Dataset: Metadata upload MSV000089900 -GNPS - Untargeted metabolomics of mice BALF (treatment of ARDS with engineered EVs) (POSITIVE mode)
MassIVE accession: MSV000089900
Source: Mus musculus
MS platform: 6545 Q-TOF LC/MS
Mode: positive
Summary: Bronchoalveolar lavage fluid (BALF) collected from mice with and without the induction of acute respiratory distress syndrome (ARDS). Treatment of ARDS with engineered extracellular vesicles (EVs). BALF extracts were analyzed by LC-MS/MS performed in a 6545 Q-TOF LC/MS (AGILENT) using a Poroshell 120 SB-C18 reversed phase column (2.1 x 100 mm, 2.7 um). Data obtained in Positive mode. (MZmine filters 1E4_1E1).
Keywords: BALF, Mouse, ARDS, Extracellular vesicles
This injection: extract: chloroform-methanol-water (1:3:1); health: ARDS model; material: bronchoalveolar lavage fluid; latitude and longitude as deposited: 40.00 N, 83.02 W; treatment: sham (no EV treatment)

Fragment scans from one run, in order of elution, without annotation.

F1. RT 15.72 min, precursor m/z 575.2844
mz: 232.1271; 263.1951; 287.1786; 291.1924; 335.1191; 445.2305; 543.1238; 556.5086; 558.2824; 575.2836
I(rel): 4; 4; 3; 2; 2; 3; 3; 2; 2; 100

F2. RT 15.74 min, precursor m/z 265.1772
mz: 67.0557; 75.0255; 95.0842; 116.9294; 135.0785; 153.0060; 179.0695; 187.0942; 197.0861; 224.0359
I(rel): 47; 100; 57; 59; 49; 59; 61; 46; 48; 51

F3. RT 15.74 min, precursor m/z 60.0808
mz: 59.9300; 59.9537; 60.0454; 60.0542; 60.0799; 60.1212
I(rel): 1; 5; 23; 12; 100; 1

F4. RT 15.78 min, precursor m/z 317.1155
mz: 93.0701; 95.0847; 109.0641; 133.0622; 153.1253; 225.0644; 226.9138; 227.1301; 271.9013; 285.1302
I(rel): 87; 48; 95; 48; 65; 53; 55; 82; 100; 61

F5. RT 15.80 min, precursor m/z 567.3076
mz: 80.9467; 86.0595; 89.0571; 133.0849; 239.1971; 289.1537; 301.1416; 337.2739; 503.3932; 525.6085
I(rel): 5; 11; 8; 5; 6; 57; 100; 7; 5; 8

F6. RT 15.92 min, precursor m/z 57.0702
mz: 55.9335; 56.9404; 56.9641; 57.0690; 57.1070
I(rel): 23; 12; 92; 100; 3

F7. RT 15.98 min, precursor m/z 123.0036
mz: 76.9950; 81.0693; 90.9789; 91.9558; 95.0075; 106.9764; 123.0040
I(rel): 5; 13; 55; 14; 40; 10; 100

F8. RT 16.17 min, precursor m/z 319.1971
mz: 111.0780; 123.0798; 203.1437; 243.2136; 280.0535; 281.1875; 283.1959; 286.9437; 287.0036; 319.1959
I(rel): 3; 2; 3; 3; 2; 2; 3; 2; 2; 100

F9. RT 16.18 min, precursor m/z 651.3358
mz: 57.0696; 184.0722; 185.0771; 265.1455; 266.1578; 371.1629; 418.2372; 577.5116; 607.4159; 651.3357
I(rel): 3; 26; 4; 2; 2; 2; 2; 3; 2; 100

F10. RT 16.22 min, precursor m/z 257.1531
mz: 56.0499; 81.0694; 145.0875; 167.9932; 171.1144; 192.9061; 225.0663; 225.1086; 226.8802; 248.2544
I(rel): 51; 53; 55; 42; 29; 16; 50; 19; 36; 100

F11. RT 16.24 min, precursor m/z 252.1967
mz: 206.0848; 215.1142; 219.9609; 219.9961; 220.9366; 234.9423; 252.1992
I(rel): 3; 8; 6; 1; 7; 2; 100

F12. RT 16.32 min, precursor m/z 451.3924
mz: 142.0285; 249.1820; 367.6653; 387.1971; 419.1198; 419.2116; 432.8907; 433.1277; 439.2650; 451.3924
I(rel): 3; 2; 4; 2; 3; 3; 3; 2; 5; 100

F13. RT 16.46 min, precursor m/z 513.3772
mz: 60.0807; 95.0811; 181.0721; 315.2245; 337.1107; 360.8122; 452.4284; 455.2153; 495.1143; 513.3707
I(rel): 98; 70; 47; 99; 60; 56; 62; 62; 84; 100

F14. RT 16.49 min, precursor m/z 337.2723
mz: 85.1021; 249.1482; 291.2076; 293.1528; 304.2205; 305.0636; 305.1339; 319.1844; 320.2855; 337.2720
I(rel): 5; 2; 1; 2; 1; 2; 3; 1; 3; 100

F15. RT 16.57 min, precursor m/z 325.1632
mz: 83.0077; 97.1019; 99.0813; 109.0994; 185.1350; 235.0145; 261.1914; 279.1627; 307.1924; 325.1610
I(rel): 35; 43; 19; 16; 12; 36; 22; 24; 28; 100

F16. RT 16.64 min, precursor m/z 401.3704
mz: 74.0952; 311.1259; 313.2924; 314.2927; 337.2563; 369.3517; 383.3227; 384.2827; 384.9384; 385.1716
I(rel): 20; 15; 24; 19; 17; 100; 18; 17; 14; 14

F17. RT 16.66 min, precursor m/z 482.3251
mz: 342.3063; 437.3721; 449.2202; 449.7835; 450.3359; 464.3122; 464.3452; 465.4391; 473.8528; 482.3255
I(rel): 2; 6; 2; 1; 1; 2; 1; 2; 2; 100

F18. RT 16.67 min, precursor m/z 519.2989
mz: 71.0832; 89.0573; 159.0646; 335.2183; 382.3054; 429.3408; 433.2300; 447.3445; 460.2564; 483.3191
I(rel): 3; 4; 4; 5; 8; 4; 4; 100; 5; 23

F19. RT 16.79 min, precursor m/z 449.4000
mz: 80.9458; 86.0953; 102.0676; 161.1325; 170.0911; 236.1986; 321.2578; 377.3258; 385.0602; 399.3452
I(rel): 5; 5; 7; 7; 6; 100; 7; 5; 6; 5

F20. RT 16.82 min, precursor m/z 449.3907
mz: 68.9765; 153.0956; 164.9694; 193.1208; 236.1987; 237.2025; 321.2609; 340.2030; 385.1093; 411.0985
I(rel): 48; 35; 35; 36; 100; 42; 81; 35; 33; 32

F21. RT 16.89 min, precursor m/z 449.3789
mz: 68.9767; 205.1018; 246.0847; 257.2106; 301.1673; 313.2654; 321.2611; 395.2956; 411.2902; 449.3792
I(rel): 29; 7; 10; 7; 7; 10; 20; 8; 7; 100

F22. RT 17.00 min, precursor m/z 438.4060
mz: 115.0542; 151.0417; 224.0593; 257.9675; 406.3183; 406.3860; 420.9066; 421.3502; 422.2447; 427.8452
I(rel): 10; 21; 11; 7; 100; 11; 17; 41; 9; 29

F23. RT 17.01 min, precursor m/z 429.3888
mz: 87.0455; 97.0467; 341.3444; 397.1683; 397.3002; 413.7660; 415.1911; 427.0607; 429.3892
I(rel): 2; 1; 2; 3; 1; 1; 1; 1; 100

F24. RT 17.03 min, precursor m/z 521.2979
mz: 71.0717; 104.1069; 184.0746; 185.0747; 330.1297; 447.3454; 449.3469; 483.3197; 485.3213; 521.2967
I(rel): 5; 15; 27; 15; 7; 100; 7; 12; 9; 17

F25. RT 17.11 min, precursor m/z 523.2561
mz: 104.1058; 138.9867; 395.7037; 459.1245; 491.0876; 500.7695; 505.0873; 506.4064; 507.3180; 523.2524
I(rel): 2; 1; 1; 1; 3; 1; 1; 1; 2; 100

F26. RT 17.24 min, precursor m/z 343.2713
mz: 59.0484; 73.0468; 85.0989; 101.0592; 129.0513; 130.1568; 131.1628; 132.1653; 279.2174; 311.1663
I(rel): 5; 7; 7; 11; 5; 5; 24; 7; 100; 7

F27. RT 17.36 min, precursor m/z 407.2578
mz: 89.0598; 95.0070; 127.0323; 133.0841; 206.9442; 216.1073; 351.1914; 351.2122; 378.2169; 407.2565
I(rel): 17; 7; 14; 17; 7; 6; 9; 6; 27; 100

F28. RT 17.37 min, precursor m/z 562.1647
mz: 98.0942; 135.1017; 175.0540; 197.0574; 260.1084; 281.2945; 296.1986; 361.2919; 378.2571; 562.1635
I(rel): 14; 9; 14; 9; 9; 18; 8; 10; 10; 100

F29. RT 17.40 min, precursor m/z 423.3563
mz: 83.0604; 329.6935; 358.8585; 360.1041; 367.3370; 391.0650; 391.1412; 391.3280; 391.3529; 423.3561
I(rel): 3; 3; 2; 2; 2; 3; 5; 3; 2; 100

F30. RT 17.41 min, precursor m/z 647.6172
mz: 133.0856; 134.0865; 184.0698; 267.1787; 307.2726; 363.3345; 364.3392; 383.2902; 396.7243; 543.6677
I(rel): 5; 4; 5; 3; 90; 100; 12; 3; 3; 3

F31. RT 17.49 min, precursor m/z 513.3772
mz: 89.0591; 133.0876; 136.9742; 161.1306; 296.1958; 301.1012; 320.2313; 483.1924; 495.3509; 513.3817
I(rel): 81; 80; 30; 28; 25; 32; 23; 23; 26; 100

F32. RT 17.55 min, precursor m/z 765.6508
mz: 341.3539; 342.3516; 363.3305; 425.1154; 425.3044; 425.3903; 425.4342; 426.3114; 687.9684; 765.6500
I(rel): 5; 8; 13; 3; 100; 6; 4; 6; 3; 34

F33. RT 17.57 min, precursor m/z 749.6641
mz: 81.0188; 221.1751; 222.1785; 249.1700; 250.1784; 251.1787; 266.1727; 363.3106; 363.3300; 749.6711
I(rel): 51; 100; 42; 8; 70; 24; 23; 16; 15; 21

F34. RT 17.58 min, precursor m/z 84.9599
mz: 53.0432; 56.9425; 83.0323; 84.9597
I(rel): 8; 15; 16; 100

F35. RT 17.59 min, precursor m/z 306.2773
mz: 89.0577; 89.0923; 133.0956; 183.1016; 183.1352; 218.0098; 241.9298; 243.9783; 244.0195
I(rel): 100; 5; 13; 36; 3; 14; 24; 24; 2

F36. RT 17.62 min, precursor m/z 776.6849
mz: 81.0188; 89.0593; 94.0258; 164.1030; 221.1757; 222.1798; 250.1789; 266.1725; 362.3009; 391.3628
I(rel): 50; 8; 22; 7; 100; 6; 66; 22; 8; 17

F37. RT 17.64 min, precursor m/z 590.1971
mz: 305.2271; 306.2342; 307.2292; 355.3436; 367.3328; 501.2704; 513.2864; 544.3669; 575.3747; 590.1960
I(rel): 24; 14; 9; 11; 5; 12; 5; 6; 9; 100

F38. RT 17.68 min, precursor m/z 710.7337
mz: 72.0877; 130.1597; 156.1374; 186.2200; 249.8468; 341.3548; 342.3554; 369.3842; 370.3867; 515.1607
I(rel): 7; 6; 8; 12; 6; 85; 72; 72; 100; 9

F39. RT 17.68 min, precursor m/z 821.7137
mz: 67.0527; 89.0625; 198.9756; 369.3851; 435.2226; 453.1851; 453.3363; 453.4768; 454.3410; 821.7109
I(rel): 2; 4; 2; 13; 2; 4; 100; 3; 4; 46

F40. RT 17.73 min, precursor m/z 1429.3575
mz: 691.6010; 692.4497; 692.6044; 693.5992; 1059.8339; 1059.9768; 1060.9818; 1061.7875; 1061.9744; 1062.0905
I(rel): 34; 2; 18; 2; 3; 35; 100; 2; 5; 2

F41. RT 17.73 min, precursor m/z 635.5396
mz: 265.1675; 267.0299; 267.1635; 274.1819; 285.1653; 323.2267; 370.1931; 391.3647; 453.6981; 635.5382
I(rel): 5; 6; 14; 4; 4; 4; 3; 8; 3; 100

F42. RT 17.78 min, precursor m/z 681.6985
mz: 55.0525; 130.1588; 186.2190; 309.2080; 313.3214; 314.3220; 366.2380; 369.3833; 635.4030; 636.4031
I(rel): 2; 20; 4; 2; 100; 5; 2; 10; 8; 3

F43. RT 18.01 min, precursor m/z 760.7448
mz: 130.1590; 369.3809; 370.3848; 391.3623; 392.3736; 726.0773; 729.0192; 741.8260; 748.7116; 760.7426
I(rel): 6; 14; 7; 16; 6; 12; 11; 7; 7; 100

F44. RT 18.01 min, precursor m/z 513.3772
mz: 57.0675; 280.9507; 290.1447; 301.8896; 358.8184; 369.8942; 395.2599; 408.9856; 445.9886; 453.3339
I(rel): 60; 57; 100; 53; 83; 50; 53; 54; 46; 97

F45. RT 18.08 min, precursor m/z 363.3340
mz: 58.0627; 210.9311; 235.9087; 262.8936; 298.9936; 299.1937; 312.9199; 315.9182; 345.2531; 363.3349
I(rel): 19; 22; 35; 24; 22; 28; 20; 29; 22; 100

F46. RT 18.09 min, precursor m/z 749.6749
mz: 81.0346; 83.0476; 169.1056; 237.1438; 288.0670; 363.2055; 381.3011; 391.3668; 708.6499; 749.6740
I(rel): 7; 8; 12; 7; 10; 9; 34; 100; 14; 10

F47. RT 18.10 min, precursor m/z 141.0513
mz: 76.9296; 79.0129; 96.9656; 108.9549; 109.0243; 110.9291; 121.0461; 127.0355; 136.9756; 141.0496
I(rel): 3; 9; 6; 19; 82; 6; 3; 11; 8; 100

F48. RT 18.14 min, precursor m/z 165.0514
mz: 56.9423; 68.9815; 86.9515; 88.9679; 100.9319; 101.0066; 103.0142; 117.0291; 133.0241; 147.0390
I(rel): 26; 10; 33; 100; 55; 10; 21; 12; 14; 13

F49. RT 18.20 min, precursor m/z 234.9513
mz: 178.9608; 188.9892; 198.9665; 202.9377; 203.0251; 203.0600; 204.0182; 206.9404; 216.9412; 234.9504
I(rel): 4; 2; 10; 4; 4; 6; 5; 7; 18; 100

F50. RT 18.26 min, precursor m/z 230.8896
mz: 156.8842; 180.9560; 180.9742; 198.9172; 198.9417; 198.9852; 199.0194; 212.9965; 220.9320; 230.8911
I(rel): 10; 6; 16; 8; 55; 38; 29; 10; 16; 100

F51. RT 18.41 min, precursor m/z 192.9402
mz: 84.9596; 116.9772; 128.9631; 130.9905; 131.0086; 143.0139; 161.0193; 174.9481; 174.9628; 175.0011
I(rel): 100; 20; 26; 12; 81; 18; 15; 11; 11; 11

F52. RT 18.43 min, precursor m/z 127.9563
mz: 67.9852; 95.0077; 97.0036; 97.9637; 98.9352; 99.9346; 100.0124; 100.9319; 110.0272; 127.9542
I(rel): 25; 16; 16; 46; 24; 52; 24; 23; 11; 100

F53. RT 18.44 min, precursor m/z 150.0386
mz: 85.9630; 87.9609; 102.9480; 116.9846; 117.9717; 117.9867; 119.9492; 119.9870; 132.0274; 150.0388
I(rel): 28; 26; 45; 30; 100; 54; 22; 59; 16; 70

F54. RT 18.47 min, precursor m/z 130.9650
mz: 84.9602; 86.9726; 93.0094; 98.9351; 98.9519; 98.9693; 101.0085; 102.9379; 102.9674; 130.9641
I(rel): 100; 16; 3; 6; 2; 2; 3; 8; 2; 50

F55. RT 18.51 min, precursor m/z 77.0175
mz: 59.0057; 59.0306; 59.2700; 75.0023; 75.0434; 75.1094; 77.0170
I(rel): 9; 24; 1; 30; 1; 1; 100

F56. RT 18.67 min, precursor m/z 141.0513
mz: 76.9982; 96.9612; 96.9925; 108.9543; 109.0245; 110.9305; 124.9458; 124.9646; 133.9495; 141.0497
I(rel): 5; 7; 10; 9; 21; 10; 7; 9; 7; 100

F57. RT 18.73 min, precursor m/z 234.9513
mz: 84.9579; 88.9489; 116.9303; 117.9480; 145.0177; 172.9314; 184.9575; 188.9479; 216.9405; 234.9509
I(rel): 35; 11; 18; 19; 11; 22; 25; 22; 100; 12

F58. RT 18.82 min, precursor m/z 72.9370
mz: 53.0357; 55.0535; 55.9334; 56.9622; 60.9855; 68.0458; 72.9363
I(rel): 10; 13; 18; 2; 7; 2; 100

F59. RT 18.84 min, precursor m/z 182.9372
mz: 136.9311; 136.9526; 136.9831; 148.9254; 150.9470; 151.0352; 159.8845; 164.9316; 165.0493; 182.9401
I(rel): 37; 18; 14; 7; 17; 19; 11; 7; 40; 100

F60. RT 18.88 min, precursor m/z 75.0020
mz: 74.7507; 74.9305; 74.9484; 74.9702; 75.0019; 75.0446; 75.1426
I(rel): 2; 45; 14; 2; 100; 16; 1
